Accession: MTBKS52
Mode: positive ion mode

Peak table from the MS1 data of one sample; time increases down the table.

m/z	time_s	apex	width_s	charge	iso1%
139.965	6	1.6e1	4	-	-
143.966	7	2.1e1	3	-	-
143.961	9	2.9e1	10	-	-
186.958	11	2.9e1	10	-	-
258.888	11	1.6e1	5	-	-
186.962	12	3.3e1	16	-	-
142.962	15	1.6e1	10	-	-
139.969	18	1.7e1	5	-	-
241.889	24	1.9e1	7	-	-
143.963	27	3.1e1	12	-	-
135.947	29	2.0e1	12	-	-
143.960	32	2.8e1	10	-	-
145.932	35	2.4e1	16	-	-
117.937	36	2.4e1	15	-	-
186.961	36	3.2e1	15	-	-
146.169	41	3.8e1	3	-	-
100.026	42	6.3e1	5	-	-
528.887	42	6.1e1	5	-	-
726.860	42	5.8e1	4	1	72
584.892	42	5.7e1	3	-	-
753.863	42	4.1e1	3	-	-
298.942	42	3.8e1	4	-	-
297.948	42	3.0e1	3	-	-
1027.777	42	1.7e1	3	-	-
255.946	43	8.3e1	2	-	-
411.927	43	7.5e1	5	-	-
555.866	43	7.4e1	3	-	-
441.879	43	7.0e1	4	-	-
452.903	43	6.9e1	4	-	-
611.885	43	6.9e1	4	-	-
498.912	43	6.7e1	4	-	-
556.867	43	6.4e1	4	-	-
133.002	43	4.7e1	4	-	-
784.827	43	4.4e1	4	-	-
451.907	43	4.3e1	2	-	-
699.861	43	3.6e1	3	-	-
115.992	43	3.6e1	4	-	-
683.825	43	3.5e1	3	-	-
110.319	43	3.2e1	2	-	-
724.864	43	3.2e1	3	-	-
866.829	43	3.2e1	2	-	-
417.870	43	3.1e1	3	-	-
243.014	43	3.1e1	4	-	-
942.801	43	2.9e1	4	-	-
110.264	43	2.8e1	3	-	-
271.949	43	2.7e1	4	-	-
203.977	43	2.7e1	3	-	-
697.869	43	2.6e1	3	-	-
559.844	43	2.4e1	3	-	-
536.883	43	2.1e1	4	-	-
987.786	43	2.0e1	4	-	-
943.780	43	2.0e1	2	-	-
614.875	43	6.7e1	4	-	-
450.903	43	6.2e1	4	-	-
123.043	43	6.2e1	4	-	-
300.904	43	6.2e1	4	-	-
583.893	43	5.3e1	3	-	-
870.831	43	5.3e1	4	-	-
499.899	43	5.1e1	4	-	-
756.844	43	5.0e1	3	-	-
899.800	43	4.1e1	3	-	-
232.929	43	3.8e1	5	-	-
117.950	43	3.7e1	4	-	-
786.807	43	3.6e1	3	-	-
475.782	43	3.6e1	4	-	-
569.845	43	2.8e1	4	-	-
354.934	43	2.7e1	3	-	-
827.813	43	2.4e1	4	-	-
652.853	43	2.4e1	4	-	-
468.917	43	2.2e1	3	-	-
606.863	43	1.8e1	4	-	-
941.796	43	1.7e1	4	-	-
270.950	44	8.4e1	4	-	-
296.947	44	6.8e1	3	-	-
496.907	44	5.6e1	4	-	-
703.805	44	5.2e1	4	-	-
215.916	44	5.2e1	4	-	-
446.833	44	4.8e1	4	-	-
327.896	44	4.4e1	3	-	-
481.860	44	4.3e1	3	-	-
105.005	44	4.3e1	5	-	-
263.937	44	3.5e1	4	-	-
116.989	44	3.0e1	4	-	-
153.038	44	2.7e1	4	-	-
570.847	44	2.5e1	4	-	-
530.877	44	2.4e1	4	-	-
705.810	44	2.2e1	4	-	-
985.791	44	2.2e1	3	-	-
883.811	44	1.9e1	3	-	-
571.835	44	1.8e1	3	-	-
599.789	44	1.6e1	4	-	-
152.039	44	4.1e1	4	-	-
900.797	44	4.0e1	4	1	81
129.022	44	4.0e1	3	-	-
483.859	44	3.9e1	4	-	-
149.957	44	3.1e1	4	-	-
224.907	44	2.7e1	4	-	-
156.016	44	2.7e1	3	-	-
760.820	44	2.6e1	2	-	-
812.842	44	2.5e1	3	-	-
113.017	44	2.1e1	4	-	-
145.941	45	1.7e1	5	-	-
207.892	48	8.2e1	3	-	-
187.034	50	5.5e1	3	-	-
348.781	50	7.8e1	2	-	-
120.068	51	5.0e1	3	-	-
149.066	51	7.0e1	3	-	-
472.860	51	4.7e1	3	-	-
134.052	52	8.1e1	5	-	-
262.108	52	3.9e1	4	-	-
298.995	52	3.5e1	4	-	-
217.020	52	3.2e1	3	-	-
203.056	52	8.3e1	4	-	-
388.910	52	3.3e1	3	-	-
159.054	53	6.7e1	2	-	-
221.028	53	3.3e1	3	-	-
265.020	55	6.7e1	5	-	-
619.228	55	6.6e1	2	-	-
264.025	55	5.8e1	6	-	-
475.177	56	8.2e1	5	-	-
690.196	56	8.0e1	2	-	-
645.173	56	6.3e1	3	-	-
134.047	56	6.3e1	5	-	-
351.075	56	4.2e1	4	-	-
868.260	56	3.9e1	2	-	-
305.137	56	3.8e1	5	-	-
1043.374	56	3.5e1	2	-	-
115.041	56	2.8e1	5	-	-
738.164	56	7.8e1	4	1	76
631.154	56	6.5e1	4	-	-
175.115	56	6.2e1	6	-	-
163.065	56	5.7e1	5	-	-
337.092	56	5.6e1	3	-	-
174.079	56	5.5e1	2	-	-
396.041	56	4.3e1	6	-	-
351.071	56	3.2e1	4	-	-
836.144	57	4.4e1	4	-	-
776.109	57	4.3e1	4	-	-
241.156	58	3.9e1	2	-	-
501.035	58	5.2e1	8	-	-
585.113	58	4.5e1	3	-	-
519.006	58	3.5e1	4	-	-
607.091	58	3.3e1	3	-	-
569.127	58	2.5e1	4	-	-
227.017	59	7.2e1	3	-	-
169.016	59	4.1e1	2	-	-
318.908	59	2.3e1	3	-	-
256.132	59	2.0e1	3	-	-
210.941	59	1.8e1	4	-	-
603.093	59	1.7e1	4	-	-
261.054	60	4.7e1	5	-	-
222.942	60	3.5e1	5	-	-
565.065	60	2.3e1	5	-	-
518.015	61	2.7e1	6	-	-
591.019	61	1.7e1	2	-	-
215.024	61	1.7e1	3	-	-
230.995	62	2.2e1	5	-	-
335.066	62	1.7e1	12	-	-
531.067	62	2.2e1	5	-	-
499.124	62	2.1e1	4	-	-
843.129	62	1.8e1	5	-	-
113.967	62	1.7e1	5	-	-
561.047	63	1.8e1	6	-	-
495.020	63	3.5e1	7	-	-
127.044	63	2.1e1	3	-	-
463.064	63	2.0e1	5	-	-
396.037	64	4.7e1	6	-	-
348.074	64	2.6e1	5	-	-
230.989	65	2.5e1	3	-	-
123.047	65	4.4e1	6	-	-
247.047	66	6.4e1	14	-	-
495.019	66	2.3e1	2	-	-
334.970	66	1.7e1	5	-	-
264.026	67	2.3e1	5	-	-
321.966	68	2.6e1	5	-	-
277.972	69	6.0e1	2	-	-
184.076	69	1.7e1	6	-	-
495.028	69	3.0e1	4	-	-
242.995	69	2.8e1	8	-	-
322.972	69	2.6e1	7	-	-
363.004	69	2.2e1	5	-	-
205.956	70	2.6e1	7	-	-
102.056	70	1.8e1	8	-	-
189.040	70	2.3e1	5	-	-
189.045	71	1.9e1	4	-	-
130.053	71	5.3e1	11	-	-
335.977	71	2.7e1	3	-	-
230.991	72	4.6e1	5	-	-
165.058	72	3.9e1	12	-	-
138.055	72	1.9e1	14	-	-
215.018	73	3.5e1	16	-	-
393.990	73	2.1e1	5	-	-
143.959	73	1.8e1	5	-	-
128.954	73	1.5e1	5	-	-
276.124	74	8.4e1	5	-	-
325.046	74	4.4e1	4	-	-
363.001	74	4.3e1	2	-	-
495.005	74	1.8e1	3	-	-
115.040	74	1.8e1	19	-	-
134.047	76	1.7e1	4	-	-
